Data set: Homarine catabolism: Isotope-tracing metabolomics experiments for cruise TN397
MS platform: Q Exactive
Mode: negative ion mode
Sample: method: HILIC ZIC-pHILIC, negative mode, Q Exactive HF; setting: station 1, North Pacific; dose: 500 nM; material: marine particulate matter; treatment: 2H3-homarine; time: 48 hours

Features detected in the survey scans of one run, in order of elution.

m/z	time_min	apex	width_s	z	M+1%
63.9913	4.91	4.9e4	6	-	-
176.0935	4.91	4.2e4	7	-	-
82.9598	4.93	6.7e4	29	-	-
172.1211	4.93	5.6e4	27	-	-
99.0552	4.94	5.5e4	14	-	-
150.0664	4.96	4.5e5	10	-	-
157.0511	4.96	4.2e5	10	-	-
90.0086	4.96	4.2e5	10	-	-
96.0556	4.96	3.7e5	19	-	-
93.0082	4.96	3.2e5	6	-	-
76.9868	4.96	2.9e5	12	-	-
162.0665	4.96	2.7e5	11	-	-
175.0618	4.96	2.6e5	18	-	-
177.0775	4.96	2.6e5	11	-	-
149.0460	4.96	2.5e5	7	-	-
198.0780	4.96	2.1e5	15	-	-
162.0777	4.96	2.0e5	10	-	-
161.0825	4.96	1.6e5	18	-	-
135.0553	4.96	1.6e5	15	-	-
174.0778	4.96	1.6e5	7	-	-
119.0240	4.96	1.4e5	5	-	-
187.0619	4.96	1.3e5	7	-	-
117.0199	4.96	1.1e5	4	-	-
184.0621	4.96	1.1e5	15	-	-
142.0401	4.96	9.7e4	7	-	-
140.0456	4.96	9.7e4	16	-	-
137.0459	4.96	9.3e4	30	-	-
196.0624	4.96	9.1e4	10	-	-
76.0028	4.96	8.6e4	13	-	-
164.0457	4.96	7.3e4	19	-	-
239.1061	4.96	7.1e4	82	-	-
169.0512	4.96	6.5e4	32	-	-
230.1046	4.96	5.5e4	8	-	-
110.0712	4.96	4.4e4	9	-	-
164.0569	4.96	3.7e4	13	-	-
146.0463	4.97	7.0e4	34	-	-
203.0932	4.97	6.1e4	17	-	-
119.0353	4.97	5.9e4	16	-	-
189.0888	4.97	4.8e4	16	-	-
80.9157	4.99	7.2e4	5	-	-
201.0888	4.99	6.3e4	19	-	-
125.0710	4.99	5.0e4	8	-	-
132.0193	4.99	3.9e4	7	-	-
211.0734	5.00	3.8e4	8	-	-
84.0272	5.02	1.1e5	12	-	-
93.0447	5.02	9.8e4	26	-	-
85.0395	5.02	8.8e4	16	-	-
138.0299	5.02	8.8e4	59	-	-
100.0029	5.02	7.0e4	37	-	-
311.1689	5.02	5.6e4	16	-	-
228.0885	5.02	5.3e4	7	-	-
160.0701	5.02	4.7e4	10	-	-
158.0351	5.02	4.6e4	11	-	-
137.0708	5.02	4.5e4	19	-	-
172.0702	5.02	4.0e4	6	-	-
182.0465	5.02	3.9e4	8	-	-
243.0997	5.03	5.8e4	10	-	-
78.9176	5.06	4.8e4	6	-	-
95.0603	5.08	1.2e5	17	-	-
157.0113	5.09	5.4e4	10	-	-
115.0026	5.11	4.8e4	10	-	-
336.3275	5.12	7.4e4	50	-	-
83.0351	5.14	7.9e4	16	-	-
199.1699	5.14	5.3e4	14	-	-
226.9366	5.14	3.8e4	11	-	-
80.0242	5.15	7.1e4	7	-	-
223.0737	5.15	5.2e4	6	-	-
193.0726	5.15	4.8e4	23	-	-
129.0296	5.15	4.6e4	10	-	-
78.9656	5.17	5.8e4	10	-	-
293.1763	5.18	9.2e4	19	-	-
61.0043	5.18	8.2e4	13	-	-
135.0496	5.18	4.2e4	13	-	-
149.0541	5.20	5.8e4	7	-	-
61.0014	5.22	3.5e5	7	-	-
200.0572	5.22	3.6e4	6	-	-
207.0658	5.23	5.3e4	16	-	-
173.9568	5.23	3.8e4	9	-	-
213.0735	5.25	1.1e5	13	-	-
110.0236	5.25	5.6e4	28	-	-
157.0113	5.25	5.2e4	28	-	-
176.0571	5.25	4.5e4	7	-	-
115.0058	5.25	3.9e4	8	-	-
112.0141	5.26	4.9e4	10	-	-
227.2016	5.26	4.3e4	7	-	-
201.0888	5.28	7.0e4	12	-	-
143.0353	5.28	6.6e4	21	-	-
61.9981	5.31	1.3e5	54	-	-
148.0619	5.31	1.2e5	24	-	-
74.9895	5.31	8.2e4	15	-	-
146.0544	5.31	6.2e4	22	-	-
189.0888	5.31	4.9e4	8	-	-
185.0462	5.31	3.9e4	9	-	-
82.0480	5.31	3.6e4	9	-	-
96.0192	5.32	4.6e4	14	-	-
93.9998	5.34	5.9e4	11	-	-
110.0712	5.34	5.1e4	23	-	-
68.0242	5.34	5.1e4	6	-	-
218.1047	5.34	4.8e4	6	-	-
94.9970	5.34	4.7e4	5	-	-
